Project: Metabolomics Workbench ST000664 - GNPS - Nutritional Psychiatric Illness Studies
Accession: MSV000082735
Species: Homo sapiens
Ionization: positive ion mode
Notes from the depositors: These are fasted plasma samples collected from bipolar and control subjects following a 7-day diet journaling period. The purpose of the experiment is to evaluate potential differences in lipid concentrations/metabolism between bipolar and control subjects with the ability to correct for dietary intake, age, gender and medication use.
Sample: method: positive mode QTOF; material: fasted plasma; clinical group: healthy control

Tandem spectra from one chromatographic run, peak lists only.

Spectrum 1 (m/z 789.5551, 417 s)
125.0001 (4) | 184.0742 (100) | 185.0769 (47) | 186.0782 (33) | 187.0803 (5) | 787.0722 (10)

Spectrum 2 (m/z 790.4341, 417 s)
184.0738 (100) | 185.0764 (49) | 186.0776 (46) | 187.0800 (10) | 605.5496 (20) | 786.5981 (5) | 788.0635 (5)

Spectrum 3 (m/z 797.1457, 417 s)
86.0967 (2) | 124.9992 (3) | 184.0733 (100) | 185.0757 (10) | 186.0771 (2) | 607.5691 (3) | 608.5823 (3) | 625.5181 (7) | 749.5040 (9) | 786.6026 (94) | 787.6002 (52) | 788.6011 (64) | 789.6096 (37) | 790.6048 (12) | 795.0690 (2)

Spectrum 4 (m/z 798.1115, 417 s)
146.9824 (3) | 184.0730 (57) | 185.0765 (6) | 502.3265 (2) | 603.5275 (4) | 625.5178 (13) | 626.5208 (9) | 749.5053 (15) | 750.5132 (11) | 786.6011 (100) | 787.6006 (97) | 788.6071 (6)

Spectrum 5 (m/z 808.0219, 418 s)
146.9819 (5) | 184.0733 (49) | 185.0773 (5) | 502.3256 (2) | 603.5338 (9) | 625.5147 (36) | 749.5065 (45) | 786.5962 (100) | 787.6016 (98) | 788.6051 (37)

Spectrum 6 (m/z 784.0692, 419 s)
184.0738 (100) | 185.0764 (7) | 760.5963 (3)

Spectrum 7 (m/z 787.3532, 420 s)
86.0984 (3) | 125.0007 (8) | 184.0742 (100) | 184.9638 (5) | 185.0769 (32) | 524.3687 (3) | 525.3738 (3) | 785.0809 (16)

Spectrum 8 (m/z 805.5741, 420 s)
184.0737 (7) | 185.0766 (2) | 502.3309 (10) | 503.3466 (1) | 506.3597 (8) | 521.3094 (1) | 603.5341 (4) | 622.5058 (1) | 622.5448 (1) | 663.4335 (4) | 664.2467 (1) | 665.4444 (1) | 665.4785 (1) | 718.5909 (1) | 746.4805 (1) | 746.5211 (4) | 747.5840 (1) | 765.4704 (1) | 765.5023 (1) | 783.5878 (1) | 786.5914 (5) | 787.5959 (4) | 787.6271 (1) | 787.6569 (1) | 802.9653 (1) | 802.9911 (1) | 803.0332 (1) | 805.5710 (100)

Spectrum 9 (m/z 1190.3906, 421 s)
184.0728 (6) | 749.4919 (4) | 749.5176 (3) | 774.6006 (7) | 786.5974 (93) | 787.6025 (22) | 788.6053 (5) | 808.5795 (100) | 809.5803 (14) | 1190.3743 (53)

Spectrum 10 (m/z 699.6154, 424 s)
59.0621 (13) | 128.0771 (1) | 369.3494 (2) | 370.3639 (1) | 394.4055 (1) | 395.4152 (1) | 537.4736 (6) | 579.5356 (8) | 579.5651 (2) | 601.5208 (12) | 601.5502 (4) | 605.5507 (1) | 682.5791 (7) | 699.6225 (100)

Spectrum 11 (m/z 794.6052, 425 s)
184.0738 (20) | 653.5501 (41) | 792.0579 (1) | 794.6000 (100)

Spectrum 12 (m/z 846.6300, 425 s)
184.0736 (21) | 185.0762 (2) | 787.6055 (11) | 788.6075 (83) | 846.6389 (100)

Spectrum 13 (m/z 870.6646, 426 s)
184.0741 (10) | 812.6146 (100) | 870.6670 (15)

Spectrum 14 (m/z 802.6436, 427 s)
184.0737 (28) | 185.0785 (3) | 742.5608 (2) | 744.5904 (100) | 774.6020 (2)

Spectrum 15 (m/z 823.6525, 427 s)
184.0742 (41) | 185.0775 (4) | 629.5537 (3) | 651.5333 (11) | 764.5330 (2) | 775.5233 (14) | 812.6161 (100) | 813.6183 (14)

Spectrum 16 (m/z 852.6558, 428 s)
184.0741 (11) | 793.5004 (4) | 794.6065 (100)

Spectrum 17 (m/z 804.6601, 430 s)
184.0737 (14) | 253.0891 (3) | 746.6053 (100) | 804.6556 (18)

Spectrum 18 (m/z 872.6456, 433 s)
184.0724 (16) | 185.0751 (2) | 813.6183 (14) | 814.6215 (100) | 872.6566 (80)

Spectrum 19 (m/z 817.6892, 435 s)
184.0735 (26) | 758.5186 (4) | 759.5562 (5) | 759.6375 (100) | 817.6788 (28)

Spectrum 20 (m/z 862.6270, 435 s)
184.0734 (14) | 185.0723 (1) | 492.3483 (1) | 581.5359 (1) | 668.6159 (1) | 679.5538 (3) | 762.6013 (7) | 762.6293 (2) | 762.6563 (1) | 763.6040 (24) | 784.5935 (1) | 802.5312 (1) | 803.5236 (2) | 803.5542 (2) | 804.5967 (1) | 804.6124 (1) | 804.6543 (1) | 818.5369 (1) | 818.5731 (2) | 820.6559 (1) | 859.8633 (1) | 862.6233 (100)

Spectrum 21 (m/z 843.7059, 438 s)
184.0738 (20) | 785.5729 (2) | 785.6520 (100) | 843.6959 (18)

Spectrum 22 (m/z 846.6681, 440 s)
184.0742 (13) | 788.6133 (100) | 846.6592 (20)

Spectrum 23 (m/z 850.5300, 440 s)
184.0743 (13) | 185.0767 (3) | 343.1974 (3) | 747.4560 (6) | 768.6075 (2) | 788.6002 (8) | 788.6315 (6) | 790.5026 (100) | 791.5262 (4) | 791.5742 (4) | 791.6241 (4) | 792.6309 (36) | 850.5322 (4)

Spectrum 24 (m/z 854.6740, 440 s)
184.0735 (12) | 796.6196 (100) | 854.6708 (15)

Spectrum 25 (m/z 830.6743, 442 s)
184.0740 (16) | 772.6191 (100) | 788.6123 (3)

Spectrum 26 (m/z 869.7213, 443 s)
184.0740 (18) | 811.6651 (100) | 869.7148 (14)

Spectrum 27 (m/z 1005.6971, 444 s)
184.0739 (13) | 811.6664 (100) | 1005.6922 (21)

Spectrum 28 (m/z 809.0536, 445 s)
146.9830 (5) | 184.0737 (100) | 185.0751 (4) | 603.5265 (4) | 624.5689 (25) | 625.5102 (8) | 625.5696 (68) | 626.5242 (7) | 626.5861 (9) | 627.5416 (6) | 748.5563 (18) | 748.5865 (8) | 749.5040 (21) | 749.5596 (64) | 749.5897 (25) | 750.5192 (10) | 750.5690 (18) | 751.5179 (4) | 751.5509 (8) | 774.5651 (7) | 783.5818 (4) | 783.6229 (4) | 784.5490 (4) | 784.5916 (12) | 785.6457 (7) | 786.5901 (6) | 788.5994 (5) | 789.6041 (4)

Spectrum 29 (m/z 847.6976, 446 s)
184.0738 (14) | 788.6131 (9) | 789.6169 (100)

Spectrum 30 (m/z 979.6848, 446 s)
184.0734 (13) | 785.6478 (100) | 979.6736 (21)

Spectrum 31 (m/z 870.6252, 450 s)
184.0734 (13) | 811.5596 (10) | 811.6638 (4) | 812.6414 (100)

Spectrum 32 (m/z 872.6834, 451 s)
184.0736 (11) | 814.6320 (100) | 872.6759 (27)

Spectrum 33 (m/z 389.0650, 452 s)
116.9679 (27) | 134.9784 (4) | 195.0361 (100) | 371.0533 (22) | 389.0667 (6)

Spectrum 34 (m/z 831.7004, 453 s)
184.0735 (36) | 773.6521 (96) | 831.6924 (100)

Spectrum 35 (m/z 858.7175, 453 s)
184.0735 (15) | 185.0772 (2) | 799.6548 (8) | 800.6633 (100)

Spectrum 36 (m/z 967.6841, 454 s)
184.0731 (14) | 773.6511 (100) | 967.6834 (25)

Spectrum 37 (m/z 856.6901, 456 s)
184.0726 (12) | 796.6354 (5) | 798.6366 (100)

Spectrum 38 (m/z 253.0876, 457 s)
59.0635 (42) | 88.9375 (3) | 114.9534 (2) | 116.9687 (72) | 134.9791 (7) | 152.9899 (3) | 195.0374 (100) | 253.0903 (10)

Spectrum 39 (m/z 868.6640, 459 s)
184.0733 (10) | 810.6038 (100) | 868.6537 (45)

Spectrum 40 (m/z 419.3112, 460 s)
59.0701 (1) | 71.0881 (3) | 86.0975 (1) | 116.9640 (1) | 118.9266 (2) | 127.1467 (2) | 133.1044 (1) | 136.9320 (1) | 149.0224 (9) | 162.9457 (12) | 180.9559 (3) | 184.0728 (1) | 195.0319 (1) | 222.0198 (2) | 222.0420 (1) | 232.9841 (1) | 250.2618 (1) | 262.2456 (3) | 262.2560 (4) | 275.1659 (1) | 314.9726 (1) | 315.0013 (11) | 384.3110 (1) | 384.3421 (1) | 402.3585 (4) | 410.3044 (12) | 410.3193 (7) | 419.3130 (100)

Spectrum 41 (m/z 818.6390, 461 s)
184.0739 (18) | 633.5746 (4) | 759.5156 (5) | 759.5452 (4) | 759.5781 (4) | 760.5814 (100) | 789.1219 (3) | 800.6748 (4) | 801.6936 (3) | 814.6630 (3) | 818.6347 (99)

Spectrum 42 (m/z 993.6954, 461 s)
184.0738 (14) | 799.6664 (100) | 933.6337 (5) | 993.6939 (28)

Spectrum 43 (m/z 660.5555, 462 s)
117.0372 (6) | 199.1131 (3) | 203.1790 (4) | 269.2288 (6) | 285.1709 (6) | 287.2357 (11) | 313.2680 (2) | 337.2722 (5) | 339.2893 (80) | 361.2738 (14) | 409.3499 (2) | 483.3847 (100) | 551.4281 (2) | 625.4668 (33) | 625.5115 (28) | 643.4706 (6) | 643.5258 (35) | 660.5497 (82)

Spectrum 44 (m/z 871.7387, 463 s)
184.0739 (20) | 813.6810 (100) | 871.7342 (13)

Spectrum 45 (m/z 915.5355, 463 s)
59.0626 (3) | 184.0716 (11) | 195.0384 (13) | 253.0897 (35) | 253.1132 (6) | 721.5107 (100) | 721.6552 (2) | 777.5994 (3) | 813.6805 (16) | 813.7133 (4) | 818.6110 (3) | 855.6212 (3) | 857.4551 (6) | 857.4963 (6) | 915.5402 (12)

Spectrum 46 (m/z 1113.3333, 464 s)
59.0616 (2) | 104.1116 (1) | 612.5843 (3) | 787.6455 (5) | 813.6860 (2) | 814.6989 (6) | 835.6522 (13) | 1113.3287 (100)

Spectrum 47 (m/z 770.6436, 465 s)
124.9991 (3) | 184.0740 (37) | 236.2379 (19) | 236.2568 (3) | 250.2537 (8) | 560.5677 (7) | 565.5369 (6) | 572.5793 (6) | 572.6053 (2) | 587.5157 (2) | 590.5852 (32) | 590.6331 (5) | 608.6114 (7) | 629.5474 (9) | 711.4944 (2) | 711.5270 (4) | 711.5626 (5) | 735.5824 (2) | 752.6480 (100) | 768.1570 (2) | 768.1962 (2)

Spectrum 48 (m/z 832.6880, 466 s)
184.0741 (14) | 612.6071 (4) | 630.6119 (3) | 774.6375 (100) | 803.1248 (3) | 829.9952 (2)

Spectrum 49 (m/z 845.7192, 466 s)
184.0742 (21) | 787.6682 (100) | 845.7215 (14)

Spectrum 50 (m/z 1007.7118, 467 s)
184.0742 (13) | 813.6856 (100) | 1007.7144 (20)

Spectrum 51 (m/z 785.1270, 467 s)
184.0737 (100) | 185.0804 (7) | 604.6011 (3) | 643.5984 (4) | 759.5667 (4) | 760.5780 (5) | 782.5654 (5) | 785.1326 (2)
